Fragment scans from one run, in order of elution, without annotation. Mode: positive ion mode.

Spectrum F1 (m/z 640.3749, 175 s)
60.0812  0.01
101.1179  0.01
102.1286  0.18
165.0944  0.01
165.1053  0.01
254.2520  0.02
292.3292  0.01
343.2151  0.02
539.2493  0.03
580.3517  0.01
581.3841  0.03
591.4824  0.01
605.4697  0.01
605.5070  0.05
605.5339  0.01
623.3203  0.01
623.5309  0.02
640.3793  1.00

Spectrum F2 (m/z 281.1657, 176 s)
58.0737  0.01
65.0382  0.01
93.0317  0.04
94.0373  0.01
95.0914  0.01
121.0284  0.03
122.0306  0.04
123.0382  0.03
149.0230  0.52
150.0265  0.76
151.0270  1.00
205.0910  0.03
206.0888  0.08
207.0902  0.22
263.1848  0.02
263.2383  0.06
281.1632  0.29

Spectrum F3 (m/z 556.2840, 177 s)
159.0802  0.15
175.0154  0.04
207.0338  0.03
225.0585  0.04
231.0780  0.03
268.9946  0.04
283.0417  0.03
355.0662  0.03
356.0692  0.04
357.0718  0.16
371.1012  0.08
373.1016  0.16
483.2027  0.09
521.3984  0.04
539.1404  0.04
539.2561  1.00
539.4451  0.05
556.2770  0.27

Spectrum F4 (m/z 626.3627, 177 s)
59.0628  0.01
88.1136  0.13
433.3684  0.08
433.4109  0.01
591.4717  0.08
591.5161  0.01
609.3721  0.02
609.3965  0.03
609.4707  0.10
609.4927  0.02
626.3635  1.00

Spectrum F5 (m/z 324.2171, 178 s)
109.1049  0.03
149.0222  0.30
205.0864  0.23
238.9244  0.06
279.1555  0.28
307.2412  0.07
324.2176  1.00

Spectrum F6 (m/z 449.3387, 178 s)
59.0628  0.31
431.3583  0.01
432.3805  0.02
449.3391  1.00

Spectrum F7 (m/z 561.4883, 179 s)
283.1182  0.01
351.2605  0.01
391.3730  0.01
405.3658  0.01
419.4045  0.01
507.4222  0.02
525.4540  0.01
525.4838  0.03
543.4826  0.12
559.6990  0.04
561.4857  1.00

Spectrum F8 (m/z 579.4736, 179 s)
59.0628  0.04
263.2480  0.01
301.0764  0.01
301.1412  1.00
543.4880  0.02
561.4886  0.10
579.4821  0.58

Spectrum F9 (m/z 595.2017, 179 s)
59.0627  0.08
279.2323  0.10
280.2318  0.06
317.1171  0.27
392.3576  0.07
405.3758  0.05
524.4519  0.10
535.3647  0.07
535.3782  0.07
537.4047  0.06
542.4561  0.23
559.4459  0.06
559.4745  0.20
560.4726  1.00
577.4481  0.09
577.4851  0.25
578.4918  0.65
595.2104  0.48

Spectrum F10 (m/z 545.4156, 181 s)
144.9447  0.02
165.0303  0.03
183.0406  0.10
229.0024  0.26
295.2334  0.02
321.2482  0.02
379.1089  0.07
417.1616  0.01
435.1716  1.00
527.4835  0.01
545.4155  0.35

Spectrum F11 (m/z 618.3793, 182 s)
88.1126  0.26
184.0754  0.02
337.2386  0.05
338.2461  0.04
338.2613  0.01
339.2589  0.01
340.3191  0.02
411.1730  0.01
435.1721  0.02
455.3727  0.02
531.2717  0.07
558.1644  0.02
559.1555  0.02
559.1972  0.01
573.3370  0.02
600.4346  0.02
601.5228  0.01
618.3804  1.00

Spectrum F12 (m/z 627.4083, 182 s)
59.0597  0.02
167.0748  0.03
203.1393  0.03
219.1734  1.00
301.1435  0.02
341.2988  0.02
433.3603  0.02
434.3759  0.19
434.4084  0.02
556.4537  0.01
565.0986  0.02
567.3348  0.01
609.3977  0.04
610.4019  0.21
627.4166  0.96

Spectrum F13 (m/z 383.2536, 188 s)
157.0990  0.01
247.2433  0.01
301.1425  0.20
309.2000  0.01
309.2129  0.02
323.2261  1.00
324.2311  0.05
341.2287  0.01
341.2488  0.02
365.3500  0.01
383.2555  0.64

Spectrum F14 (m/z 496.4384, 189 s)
104.1079  0.06
125.0061  0.05
175.1541  0.05
184.0729  0.42
239.2026  0.03
258.1219  0.03
407.3706  0.09
414.2740  0.09
417.3690  0.03
425.3769  0.22
433.4041  0.11
443.3925  1.00
461.3978  0.68
478.2159  0.03
478.3339  0.18
479.4055  0.34
479.4286  0.11
496.4373  0.41

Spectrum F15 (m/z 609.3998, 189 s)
59.0625  0.02
167.0703  0.05
301.1439  0.03
302.1405  0.06
303.1419  0.03
323.2300  0.02
324.2243  0.05
330.2477  0.03
433.3535  0.04
433.3741  0.16
463.3223  0.02
556.4360  0.02
574.4550  0.03
574.4926  0.02
591.4828  0.02
592.4543  0.02
592.4740  0.04
609.3916  1.00

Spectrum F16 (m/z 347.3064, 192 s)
58.0753  0.09
69.0478  0.04
71.0863  0.06
83.0838  0.03
96.0904  0.06
98.1099  0.04
123.1204  0.04
254.2501  0.04
254.2647  0.05
255.2575  0.14
255.2658  0.09
303.0268  0.04
312.3079  0.08
327.2964  0.45
329.2998  1.00
330.0237  0.14
330.2672  0.06
347.3048  0.57

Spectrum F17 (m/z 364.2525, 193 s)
57.0714  0.03
58.0763  0.02
85.1049  0.01
86.1075  0.02
95.0848  0.02
96.0877  0.03
253.2527  0.04
254.2554  0.05
255.2580  0.11
272.2639  0.01
273.2643  0.03
323.2271  1.00
327.2907  0.06
328.2896  0.04
329.2964  0.71
341.2300  0.01
347.3087  0.45
364.2476  0.07

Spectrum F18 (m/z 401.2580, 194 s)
59.0658  0.14
88.1132  0.08
95.0865  0.06
240.2385  0.06
323.2215  1.00
323.2502  0.20
341.0887  0.39
364.8606  0.11
365.3137  0.04
383.2578  0.39
384.3640  0.12

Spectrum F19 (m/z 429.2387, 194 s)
59.0642  0.03
69.0701  0.02
83.0835  0.01
165.0891  0.14
189.1508  0.03
281.2523  0.05
285.2434  0.01
295.2019  0.02
295.2201  0.05
299.2497  0.03
309.2528  0.06
328.2363  0.07
332.9656  0.02
394.3753  0.06
411.2756  0.01
412.3505  0.04
412.3669  0.03
429.2392  1.00

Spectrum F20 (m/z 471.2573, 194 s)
59.0631  0.01
86.0716  0.01
147.1259  0.01
329.2481  0.01
351.3054  0.01
367.2910  0.01
411.2582  0.02
411.3014  0.01
413.2691  0.12
413.3047  0.01
418.3671  0.02
418.3879  0.04
435.3865  0.02
436.3832  0.07
454.2734  0.01
454.3924  0.04
471.2569  1.00

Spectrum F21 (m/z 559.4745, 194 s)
59.0661  0.01
243.0094  0.01
275.2780  0.01
281.2505  0.01
282.2566  0.02
319.2626  0.01
371.3298  0.03
411.3286  0.02
447.3479  0.01
499.1798  0.03
499.2972  0.01
503.2381  0.02
523.3949  0.04
523.4556  0.06
541.4408  0.04
541.4727  0.02
559.4747  1.00

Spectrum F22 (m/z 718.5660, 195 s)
184.0701  0.27
329.2494  0.31
391.2711  0.34
513.4296  0.26
616.1689  0.77
616.2010  0.28
617.1776  0.84
617.1944  0.42
629.4539  0.14
636.5222  1.00
658.5368  0.58
658.5759  0.73
683.3939  0.30
683.5065  0.15
701.5439  0.68

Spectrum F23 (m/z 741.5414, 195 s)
184.0733  0.09
184.0905  0.02
397.2900  0.35
413.2559  0.08
414.2593  0.14
457.2851  0.03
457.3054  0.09
621.4923  0.07
659.3458  0.07
681.3354  0.16
681.5135  0.18
681.5430  0.15
681.5964  0.11
724.3744  0.15
741.5455  1.00

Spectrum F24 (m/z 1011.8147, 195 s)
383.2455  0.06
621.5001  0.11
667.5209  0.78
727.4466  0.27
951.5908  0.13
951.6512  0.59
951.7001  0.13
951.7124  0.30
951.7280  0.04
951.7665  0.15
1011.8123  1.00

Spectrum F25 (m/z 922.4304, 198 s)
59.0609  0.01
286.3163  0.03
592.2216  0.03
594.1650  0.05
638.1605  0.41
656.1660  0.07
716.3110  0.02
860.1218  0.02
891.2451  0.01
904.5928  0.01
913.5273  0.02
922.4409  1.00

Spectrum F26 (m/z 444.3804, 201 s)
59.0627  0.23
139.1092  0.02
185.1148  0.03
267.2633  0.01
310.2099  0.02
323.2240  0.03
324.2248  0.06
345.3471  0.02
363.2936  0.02
363.3658  0.08
381.3735  0.18
384.2539  0.03
395.3129  0.02
409.3690  0.13
426.3486  0.02
427.3434  0.03
427.3765  0.09
444.3802  1.00

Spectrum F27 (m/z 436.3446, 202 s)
57.0697  0.01
57.0774  0.01
88.1159  0.02
149.0231  0.37
167.0342  0.03
195.1256  0.02
217.0567  0.01
235.0646  0.04
261.0447  0.11
279.1667  0.18
373.9419  0.02
377.1273  0.21
391.2847  0.42
401.3531  0.03
418.3696  0.02
419.3759  0.25
436.3418  1.00

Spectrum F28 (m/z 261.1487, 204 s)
86.0683  0.03
98.9751  1.00
99.9824  0.09
107.0804  0.06
139.9977  0.04
140.0057  0.21
140.9591  0.09
141.0016  0.32
141.0077  0.04
158.9983  0.18
159.0272  0.21
160.0000  0.09
160.0355  0.33
178.0912  0.05
201.0146  0.05
201.0621  0.27
215.1401  0.05
244.2097  0.06

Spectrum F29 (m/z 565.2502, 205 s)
59.0645  0.02
213.1624  0.02
215.1448  0.01
223.0529  0.05
271.2137  0.02
279.1114  0.05
279.1322  0.02
297.1253  0.02
335.1773  0.03
397.0526  0.03
453.1256  0.09
505.2317  0.04
509.1782  0.26
519.4158  0.02
547.4827  0.02
547.5157  0.03
563.4528  0.01
565.2505  1.00

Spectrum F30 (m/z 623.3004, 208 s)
59.0629  0.06
233.1067  0.01
328.0914  0.01
503.3591  0.03
563.3596  0.03
623.3067  1.00

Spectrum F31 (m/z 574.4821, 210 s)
149.0229  0.29
205.0863  0.24
277.2173  0.18
279.1590  0.61
279.2331  0.17
296.1889  0.03
373.3104  0.01
451.3450  0.01
473.3578  0.02
473.3754  0.01
487.3764  0.02
515.3073  0.01
521.4389  0.05
539.4484  0.12
556.4428  0.01
556.4680  0.01
557.4570  0.65
574.4787  1.00

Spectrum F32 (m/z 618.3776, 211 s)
88.1132  0.16
282.2505  0.01
413.2636  0.02
419.2352  0.01
441.3316  0.03
455.3421  0.02
506.1867  0.01
531.2761  0.01
558.3655  0.01
559.1733  0.07
562.2493  0.01
600.4647  0.01
601.4006  0.01
601.4772  0.02
609.4200  0.01
609.9179  0.01
609.9398  0.01
618.3828  1.00

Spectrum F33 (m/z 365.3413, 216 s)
67.0581  0.11
81.0706  0.03
85.0999  0.02
88.1129  0.01
109.0995  0.40
149.0269  0.10
174.1323  0.04
174.9658  0.04
205.0863  0.02
217.0226  0.01
239.2325  0.10
304.9648  0.03
320.3001  0.19
324.2378  0.05
330.2519  0.06
333.2777  0.06
365.3412  1.00

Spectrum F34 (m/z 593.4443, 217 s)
89.0580  0.03
133.0874  0.04
146.0922  0.01
177.1144  0.04
221.1425  0.01
279.2325  0.02
297.2457  0.02
309.1781  0.01
385.3861  0.04
458.7960  0.01
540.4474  0.01
549.2255  0.01
575.4683  0.02
576.4612  0.03
576.4966  0.02
584.9312  0.14
591.5385  0.02
593.4393  1.00

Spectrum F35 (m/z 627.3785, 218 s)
59.0619  0.14
210.1252  0.02
211.1228  0.02
219.1701  0.02
237.1185  0.04
301.1334  0.03
301.1500  0.11
349.0608  0.01
413.2668  0.11
567.1653  0.03
567.2258  0.01
567.3317  0.02
567.3804  0.19
568.3542  0.04
569.3897  0.19
591.3659  0.08
609.4913  0.02
627.3837  1.00

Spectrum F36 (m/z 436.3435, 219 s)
133.0817  0.03
149.0227  0.34
167.0339  0.09
177.1113  0.03
195.1206  0.06
217.0532  0.03
261.0451  0.10
279.1598  0.05
313.3047  0.03
377.1265  0.10
377.1441  0.03
391.2728  0.12
391.2875  0.20
395.1134  0.03
401.3435  0.06
419.2610  0.05
419.3765  0.69
436.3454  1.00

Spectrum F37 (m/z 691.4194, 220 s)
301.1398  0.34
413.2686  1.00
691.4189  0.43

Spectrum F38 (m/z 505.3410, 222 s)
59.0630  0.14
89.0596  0.11
133.0852  0.15
177.1112  0.12
221.1415  0.08
341.3406  0.07
362.2208  0.16
385.3666  0.07
392.2867  0.04
447.3741  0.13
469.4055  0.04
470.3597  0.05
487.4169  0.05
488.3703  0.06
496.8748  0.98
497.3821  0.05
503.3018  0.07
505.3433  1.00

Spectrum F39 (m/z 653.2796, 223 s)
163.1105  0.02
220.1847  0.02
411.0723  0.01
413.2650  0.04
468.1414  0.04
523.2069  0.03
524.2072  0.07
541.1492  0.02
541.1771  0.02
579.2657  0.02
580.2747  0.17
593.3798  0.02
597.2055  0.02
597.2282  0.04
597.2525  0.01
621.4537  0.01
636.3284  1.00
653.2831  0.40

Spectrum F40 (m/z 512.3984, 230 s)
125.0596  0.08
323.3371  0.08
363.3231  0.13
371.3356  0.09
379.3541  0.35
389.3397  0.11
403.3675  0.10
407.3459  0.12
421.3635  0.72
431.3503  0.13
449.3651  0.30
459.3613  0.08
467.3745  0.43
477.3546  0.25
477.3809  0.10
477.4318  0.10
495.3789  0.53
512.3969  1.00

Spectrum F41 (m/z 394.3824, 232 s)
59.0625  0.20
71.0873  0.06
116.1438  0.08
149.0235  0.62
150.0264  0.87
151.0290  1.00
152.0311  0.42
167.0348  0.07
168.0392  0.12
169.0344  0.18
170.0418  0.10
195.1249  0.06
264.1558  0.07
281.1626  0.10
282.1681  0.14
377.2608  0.06
377.2809  0.04
377.3251  0.17

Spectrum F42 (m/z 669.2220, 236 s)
59.0630  0.16
203.1416  0.02
219.1736  0.37
279.0957  0.10
279.1429  0.02
391.3271  0.02
413.2575  0.03
413.2771  0.02
596.3475  0.05
596.3737  0.07
597.4482  0.06
609.3815  0.09
616.1810  0.03
625.2039  0.02
633.4056  0.08
652.3368  0.02
667.0839  0.02
669.2204  1.00

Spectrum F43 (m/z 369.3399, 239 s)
57.0711  0.03
59.0604  0.03
59.0669  0.03
85.0629  0.10
85.0693  0.06
88.1109  0.12
89.1127  0.05
102.0947  0.02
121.1024  0.07
161.1301  0.14
266.9815  0.03
267.2611  0.02
285.2817  0.08
301.1432  0.12
324.3328  0.67
324.9463  0.08
333.2497  0.04
369.3418  1.00

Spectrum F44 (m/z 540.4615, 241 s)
88.1103  0.13
102.1260  0.86
165.0908  0.20
191.1082  0.33
225.1832  0.10
235.0898  0.13
253.0999  0.62
345.3594  0.13
473.3935  0.11
477.4497  0.25
480.2911  0.11
487.4056  0.48
487.4521  0.19
505.4298  0.47
505.4645  0.47
523.3958  1.00
523.4277  0.30
523.4946  0.08

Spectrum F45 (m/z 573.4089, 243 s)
59.0625  0.06
119.0849  0.03
161.1261  0.06
161.1381  0.06
175.1136  0.04
502.4693  0.02
513.3334  0.15
520.4636  0.04
538.4257  0.05
538.4649  0.16
555.4319  0.09
556.4467  0.07
556.4898  0.14
573.4120  1.00

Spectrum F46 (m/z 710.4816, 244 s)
59.0630  0.03
577.5240  0.12
666.4063  0.16
675.4895  0.10
693.3744  0.36
693.3998  0.03
710.4792  1.00

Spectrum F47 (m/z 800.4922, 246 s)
59.0634  0.02
149.0229  0.04
150.0260  0.02
167.0351  0.01
184.0739  0.01
262.1552  0.01
279.1651  0.01
280.1637  0.02
391.2842  0.10
392.2883  0.15
393.2911  0.09
409.3252  0.01
410.3261  0.01
413.2737  0.01
414.2747  0.01
782.5549  0.02
800.5004  1.00

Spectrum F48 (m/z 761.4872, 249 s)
179.1057  0.02
184.0742  0.05
185.0797  0.01
219.1742  0.52
614.1939  0.01
632.3272  0.01
688.4010  0.02
699.4362  0.01
701.4024  0.04
703.4028  0.01
743.5192  0.01
744.4319  0.02
744.4626  0.06
744.4950  0.02
744.5979  0.01
761.4869  1.00

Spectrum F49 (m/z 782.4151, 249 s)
184.0732  0.17
392.2836  0.01
413.2820  0.01
616.1838  0.01
723.4857  0.01
723.5074  0.02
764.5217  0.01
765.5367  0.01
782.4169  1.00

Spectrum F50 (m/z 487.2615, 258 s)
59.0616  0.03
83.0520  0.04
88.1151  0.02
97.0748  0.09
159.0190  0.02
171.1141  0.03
209.0840  0.04
211.0543  0.02
301.1483  0.01
323.1740  0.05
353.1874  0.24
427.0507  0.02
427.1017  0.02
427.2896  0.03
452.4339  0.02
469.4205  0.01
470.3907  0.05
487.2614  1.00

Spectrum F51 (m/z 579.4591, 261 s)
301.1416  0.67
515.4660  0.01
515.4899  0.01
526.4632  0.02
543.4776  0.05
544.4763  0.04
544.5040  0.01
561.4877  0.07
562.4934  0.16
579.4578  1.00

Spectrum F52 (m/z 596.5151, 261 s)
119.0859  0.01
133.0842  0.02
133.0928  0.01
147.1007  0.01
177.1107  0.03
281.2507  0.03
327.1979  0.01
341.3411  0.02
463.3914  0.01
515.4777  0.07
525.4625  0.04
533.5010  0.03
543.4832  0.12
561.4865  0.42
579.3882  0.01
579.4081  0.01
579.4937  0.51
596.5119  1.00

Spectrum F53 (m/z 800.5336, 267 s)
149.0242  0.08
150.0239  0.03
167.0354  0.03
168.0369  0.02
184.0730  0.25
185.0762  0.03
280.1607  0.02
391.2851  0.23
392.2940  0.26
393.2906  0.18
410.3224  0.03
463.3755  0.03
688.3964  0.02
695.5172  0.05
720.5471  0.05
740.4034  0.03
756.4246  0.02
782.5712  1.00

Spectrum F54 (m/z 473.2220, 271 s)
117.0105  0.01
147.0201  0.10
147.1170  0.03
159.0205  0.01
165.0301  0.04
210.9919  0.03
225.0691  0.01
229.0024  0.04
305.0346  0.04
361.0969  0.11
413.2728  0.01
417.1596  1.00
473.2233  0.53

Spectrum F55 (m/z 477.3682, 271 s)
57.0713  0.01
59.0623  0.03
147.1163  0.02
159.0810  0.02
205.0395  0.02
213.1652  0.03
215.1424  0.09
223.0517  0.12
241.0649  0.02
243.1745  0.04
271.2069  0.14
277.1356  0.01
279.1143  0.22
305.0344  0.13
335.1769  0.51
361.0973  0.32
417.1595  1.00
436.3110  0.04

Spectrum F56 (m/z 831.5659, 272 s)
184.0701  0.01
219.1757  0.05
231.1761  0.10
281.9720  0.01
413.2694  0.25
441.2987  0.27
495.1826  0.01
572.2681  0.01
572.5464  0.02
628.3156  0.01
665.3607  0.01
734.5970  0.02
769.8375  0.01
771.3460  0.01
771.5029  0.05
813.3766  0.01
814.4465  0.01
831.5656  1.00

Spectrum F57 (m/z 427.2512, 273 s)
69.0729  0.01
88.1116  0.03
164.9875  0.10
165.0907  0.01
179.0001  0.15
180.9778  0.03
194.9945  0.07
203.0017  0.01
247.0669  0.07
261.0807  0.05
262.9101  0.02
329.1453  0.04
392.3531  0.01
409.3667  0.03
410.3433  0.02
410.4011  0.07
427.2506  1.00

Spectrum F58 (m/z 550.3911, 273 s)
133.1031  0.04
137.0949  0.06
165.0899  1.00
173.1333  0.03
179.1075  0.03
205.1245  0.06
318.1085  0.04
412.3234  0.03
413.2711  0.05
429.3725  0.50
429.4019  0.04
430.3214  0.08
470.3289  0.04
470.3748  0.06
490.2440  0.11
497.4290  0.08
515.4557  0.12
533.4513  0.13

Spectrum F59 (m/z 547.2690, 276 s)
59.0630  0.08
74.0990  0.01
123.1186  0.02
157.0874  0.05
413.2727  0.01
486.9272  0.01
502.9628  0.04
512.3919  0.04
512.4143  0.01
512.4542  0.05
529.4583  0.04
530.3924  0.13
530.4038  0.04
547.2690  1.00

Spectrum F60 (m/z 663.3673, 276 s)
59.0629  0.02
184.0751  0.04
185.0775  0.02
272.2115  0.01
495.2548  0.02
509.1956  0.03
565.2349  0.01
566.2520  0.01
605.2939  0.02
605.3312  0.08
621.3046  0.01
621.3281  0.03
622.3032  0.04
622.3319  0.02
627.4208  0.02
627.4827  0.02
643.2953  0.03
663.3696  1.00

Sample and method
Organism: Homo sapiens
This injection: clinical group: diabetic; neuropathy: absent; material: plasma; method: reversed-phase LC-MS positive mode QTOF
Title: Metabolomics Workbench ST000743 - GNPS - Metabolomics of bariatric weight loss
